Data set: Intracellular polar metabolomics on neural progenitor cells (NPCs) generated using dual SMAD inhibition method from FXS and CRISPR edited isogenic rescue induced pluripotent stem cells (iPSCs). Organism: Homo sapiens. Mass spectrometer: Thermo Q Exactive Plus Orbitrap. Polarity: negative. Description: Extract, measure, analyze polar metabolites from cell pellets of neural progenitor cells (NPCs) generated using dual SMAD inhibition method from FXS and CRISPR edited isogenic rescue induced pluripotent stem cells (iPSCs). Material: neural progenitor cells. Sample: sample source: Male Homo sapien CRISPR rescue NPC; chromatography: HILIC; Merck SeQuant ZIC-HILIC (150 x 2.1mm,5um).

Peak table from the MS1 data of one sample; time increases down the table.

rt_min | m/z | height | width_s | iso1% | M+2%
5.84 | 504.188 | 9.6e4 | 15 | - | -
5.84 | 419.043 | 1.0e5 | 9 | - | -
5.86 | 133.051 | 7.8e5 | 7 | - | -
5.86 | 85.028 | 6.3e5 | 10 | - | -
5.86 | 126.018 | 5.4e5 | 14 | - | -
5.86 | 110.035 | 4.8e5 | 24 | - | -
5.86 | 135.030 | 3.1e5 | 7 | - | -
5.86 | 94.003 | 2.9e5 | 6 | - | -
5.86 | 76.003 | 2.4e5 | 9 | - | -
5.86 | 123.019 | 2.0e5 | 26 | - | -
5.86 | 152.045 | 1.8e5 | 7 | - | -
5.86 | 165.077 | 1.6e5 | 29 | - | -
5.86 | 178.061 | 1.4e5 | 6 | - | -
5.86 | 205.072 | 1.1e5 | 6 | - | -
5.86 | 185.046 | 1.1e5 | 23 | - | -
5.86 | 302.001 | 1.0e5 | 7 | - | -
5.86 | 136.014 | 1.0e5 | 6 | - | -
5.86 | 96.044 | 9.7e4 | 50 | - | -
5.86 | 203.057 | 9.6e4 | 14 | - | -
5.86 | 218.068 | 9.4e4 | 7 | - | -
5.86 | 204.089 | 7.3e4 | 7 | - | -
5.86 | 149.071 | 7.3e4 | 20 | - | -
5.89 | 320.062 | 6.6e5 | 18 | - | -
5.89 | 336.057 | 1.6e5 | 10 | - | -
5.89 | 441.166 | 8.1e4 | 14 | - | -
5.91 | 106.980 | 6.6e5 | 43 | - | -
5.91 | 176.001 | 4.4e5 | 13 | - | -
5.91 | 567.012 | 2.1e5 | 8 | 33 | 19
5.91 | 146.039 | 1.5e5 | 9 | - | -
5.91 | 114.935 | 1.1e5 | 37 | - | -
5.91 | 117.037 | 1.1e5 | 14 | - | -
5.91 | 103.002 | 1.0e5 | 24 | - | -
5.91 | 147.055 | 9.1e4 | 11 | - | -
5.93 | 104.034 | 3.8e5 | 16 | - | -
5.93 | 120.995 | 2.7e5 | 20 | - | -
5.93 | 352.064 | 1.7e5 | 17 | - | -
5.93 | 173.056 | 1.4e5 | 13 | - | -
5.93 | 174.022 | 1.1e5 | 59 | - | -
5.93 | 321.066 | 7.7e4 | 16 | - | -
5.93 | 154.086 | 7.4e4 | 9 | - | -
5.96 | 124.990 | 7.0e5 | 14 | - | -
5.96 | 119.034 | 6.7e5 | 20 | - | -
5.96 | 78.965 | 3.2e5 | 169 | - | -
5.96 | 406.127 | 1.5e5 | 10 | 14 | 9
5.96 | 147.042 | 1.3e5 | 13 | - | -
5.96 | 144.066 | 9.5e4 | 21 | - | -
5.96 | 154.050 | 8.0e4 | 56 | - | -
5.96 | 398.989 | 7.7e4 | 13 | - | -
5.96 | 320.011 | 3.7e5 | 14 | - | -
5.98 | 84.044 | 4.1e5 | 17 | - | -
5.98 | 167.034 | 2.8e5 | 16 | - | -
5.98 | 70.028 | 1.6e5 | 20 | - | -
6.01 | 79.956 | 1.6e5 | 7 | - | -
6.01 | 114.027 | 7.2e4 | 13 | - | -
6.03 | 108.019 | 3.9e5 | 10 | - | -
6.03 | 203.067 | 3.4e5 | 17 | - | -
6.03 | 397.989 | 3.3e5 | 13 | - | -
6.03 | 93.044 | 1.3e5 | 17 | - | -
6.03 | 140.045 | 1.0e5 | 7 | - | -
6.03 | 102.018 | 8.7e4 | 26 | - | -
6.03 | 178.072 | 7.3e4 | 6 | - | -
6.03 | 115.050 | 7.3e4 | 6 | - | -
6.05 | 105.045 | 8.7e5 | 26 | - | -
6.05 | 159.067 | 7.6e5 | 24 | - | -
6.05 | 163.061 | 7.3e5 | 26 | - | -
6.05 | 136.050 | 7.3e5 | 26 | - | -
6.05 | 186.078 | 7.0e5 | 24 | - | -
6.05 | 175.062 | 6.0e5 | 10 | - | -
6.05 | 147.067 | 5.9e5 | 26 | - | -
6.05 | 124.050 | 5.5e5 | 26 | - | -
6.05 | 172.062 | 4.5e5 | 24 | - | -
6.05 | 189.077 | 4.5e5 | 26 | - | -
6.05 | 149.046 | 4.3e5 | 24 | - | -
6.05 | 162.066 | 4.3e5 | 24 | - | -
6.05 | 144.056 | 4.1e5 | 24 | - | -
6.05 | 198.078 | 4.0e5 | 26 | - | -
6.05 | 146.035 | 3.7e5 | 24 | - | -
6.05 | 187.062 | 3.6e5 | 26 | - | -
6.05 | 173.046 | 3.5e5 | 23 | - | -
6.05 | 173.082 | 3.4e5 | 24 | - | -
6.05 | 213.089 | 3.3e5 | 23 | - | -
6.05 | 190.073 | 3.1e5 | 10 | - | -
6.05 | 119.024 | 3.0e5 | 16 | - | -
6.05 | 116.024 | 2.9e5 | 9 | - | -
6.05 | 210.078 | 2.7e5 | 26 | - | -
6.05 | 108.055 | 2.6e5 | 24 | - | -
6.05 | 164.046 | 2.4e5 | 19 | - | -
6.05 | 119.060 | 2.4e5 | 16 | - | -
6.05 | 196.062 | 2.3e5 | 19 | - | -
6.05 | 150.030 | 2.2e5 | 17 | - | -
6.05 | 135.030 | 2.0e5 | 9 | - | -
6.05 | 120.019 | 1.9e5 | 10 | - | -
6.05 | 96.055 | 1.9e5 | 16 | - | -
6.05 | 156.056 | 1.8e5 | 19 | - | -
6.05 | 200.093 | 1.8e5 | 26 | - | -
6.05 | 200.057 | 1.8e5 | 24 | - | -
6.05 | 138.030 | 1.7e5 | 30 | - | -
6.05 | 204.088 | 1.7e5 | 13 | - | -
6.05 | 169.051 | 1.7e5 | 11 | - | -
6.05 | 212.094 | 1.6e5 | 24 | - | -
6.05 | 135.066 | 1.5e5 | 23 | - | -
6.05 | 166.061 | 1.5e5 | 16 | - | -
6.05 | 158.035 | 1.4e5 | 9 | - | -
6.05 | 191.093 | 1.4e5 | 23 | - | -
6.05 | 162.077 | 1.3e5 | 30 | - | -
6.05 | 142.040 | 1.3e5 | 17 | - | -
6.05 | 153.030 | 1.2e5 | 30 | - | -
6.05 | 162.030 | 1.1e5 | 7 | - | -
6.05 | 213.077 | 1.1e5 | 13 | - | -
6.05 | 108.032 | 1.0e5 | 7 | - | -
6.05 | 134.972 | 8.7e4 | 11 | - | -
6.05 | 172.051 | 8.4e4 | 10 | - | -
6.08 | 146.071 | 5.5e5 | 9 | - | -
6.08 | 177.077 | 3.7e5 | 26 | - | -
6.08 | 160.051 | 3.3e5 | 24 | - | -
6.08 | 135.055 | 2.6e5 | 26 | - | -
6.08 | 89.013 | 2.3e5 | 13 | - | -
6.08 | 134.071 | 2.2e5 | 23 | - | -
6.08 | 203.093 | 2.0e5 | 13 | - | -
6.08 | 148.062 | 2.0e5 | 39 | - | -
6.08 | 158.071 | 1.8e5 | 14 | - | -
6.08 | 199.073 | 1.5e5 | 22 | - | -
6.08 | 170.046 | 1.5e5 | 11 | - | -
6.08 | 188.093 | 1.4e5 | 9 | - | -
6.08 | 94.982 | 1.3e5 | 13 | - | -
6.08 | 199.062 | 1.3e5 | 30 | - | -
6.08 | 176.046 | 1.3e5 | 23 | - | -
6.08 | 232.084 | 1.3e5 | 6 | - | -
6.08 | 182.046 | 1.2e5 | 17 | - | -
6.08 | 155.045 | 1.2e5 | 32 | - | -
6.08 | 201.089 | 1.1e5 | 6 | - | -
6.08 | 251.105 | 1.1e5 | 13 | - | -
6.08 | 141.066 | 1.0e5 | 33 | - | -
6.08 | 149.035 | 9.9e4 | 17 | - | -
6.08 | 187.097 | 8.6e4 | 6 | - | -
6.08 | 242.078 | 1.5e5 | 13 | 7 | -
6.10 | 146.024 | 1.2e5 | 93 | - | -
6.10 | 143.070 | 8.8e4 | 29 | - | -
6.13 | 161.008 | 2.3e5 | 17 | - | -
6.13 | 110.974 | 2.0e5 | 100 | - | -
6.13 | 94.976 | 1.4e5 | 9 | - | -
6.13 | 139.003 | 8.7e4 | 57 | - | -
6.13 | 221.154 | 7.3e4 | 95 | - | -
6.15 | 74.992 | 2.5e5 | 36 | - | -
6.15 | 191.057 | 1.5e5 | 7 | - | -
6.15 | 326.188 | 1.1e5 | 82 | - | -
6.15 | 139.039 | 1.1e5 | 50 | - | -
6.15 | 267.066 | 1.1e5 | 56 | - | -
6.15 | 178.061 | 1.0e5 | 6 | - | -
6.15 | 176.082 | 9.0e4 | 6 | - | -
6.15 | 213.077 | 7.9e4 | 19 | - | -
6.15 | 137.071 | 7.7e4 | 12 | - | -
6.17 | 311.169 | 5.3e5 | 83 | - | -
6.17 | 167.057 | 1.2e5 | 103 | - | -
6.17 | 94.991 | 1.0e5 | 7 | - | -
6.18 | 360.939 | 7.8e4 | 13 | 17 | 13
6.20 | 194.905 | 3.9e5 | 77 | - | -
6.20 | 189.003 | 3.5e5 | 107 | - | -
6.20 | 135.029 | 1.9e5 | 16 | - | -
6.20 | 94.003 | 1.9e5 | 6 | - | -
6.20 | 239.105 | 1.6e5 | 3 | - | -
6.20 | 203.057 | 1.1e5 | 23 | - | -
6.20 | 283.013 | 1.1e5 | 13 | - | -
6.20 | 162.030 | 1.0e5 | 6 | - | -
6.20 | 136.039 | 9.8e4 | 30 | - | -
6.20 | 282.962 | 9.7e4 | 12 | - | -
6.20 | 134.972 | 9.0e4 | 37 | - | -
6.20 | 229.072 | 8.8e4 | 22 | - | -
6.20 | 215.056 | 8.4e4 | 24 | - | -
6.20 | 172.949 | 7.5e4 | 36 | - | -
6.20 | 222.078 | 7.3e4 | 11 | - | -
6.20 | 301.024 | 1.5e5 | 13 | - | -
6.22 | 157.024 | 6.0e5 | 14 | - | -
6.22 | 325.185 | 5.2e5 | 82 | - | -
6.22 | 113.034 | 4.1e5 | 17 | - | -
6.22 | 243.062 | 2.6e5 | 17 | 11 | -
6.22 | 194.939 | 2.2e5 | 47 | - | -
6.22 | 349.053 | 8.8e4 | 10 | - | -
6.22 | 127.075 | 8.8e4 | 20 | - | -
6.25 | 79.956 | 1.5e5 | 44 | - | -
6.25 | 137.986 | 8.3e4 | 20 | - | -
6.25 | 134.042 | 7.3e4 | 6 | - | -
6.27 | 339.200 | 2.2e5 | 81 | - | -
6.27 | 365.999 | 1.9e5 | 19 | - | -
6.27 | 366.050 | 1.3e5 | 22 | 14 | -
6.27 | 233.078 | 9.4e4 | 14 | - | -
6.29 | 133.051 | 4.1e5 | 6 | - | -
6.29 | 384.061 | 1.7e5 | 22 | - | -
6.29 | 137.939 | 1.6e5 | 54 | - | -
6.29 | 155.035 | 7.6e4 | 10 | - | -
6.32 | 91.029 | 7.0e5 | 7 | - | -
6.32 | 71.012 | 5.3e5 | 36 | - | -
6.32 | 161.082 | 1.2e5 | 14 | - | -
6.32 | 100.003 | 1.2e5 | 11 | - | -
6.32 | 151.025 | 9.0e4 | 14 | - | -
6.32 | 188.093 | 7.3e4 | 21 | - | -
6.34 | 192.033 | 7.4e5 | 23 | - | -
6.34 | 116.927 | 3.6e5 | 83 | - | -
6.34 | 312.172 | 1.2e5 | 82 | - | -
6.34 | 166.050 | 1.2e5 | 107 | - | -
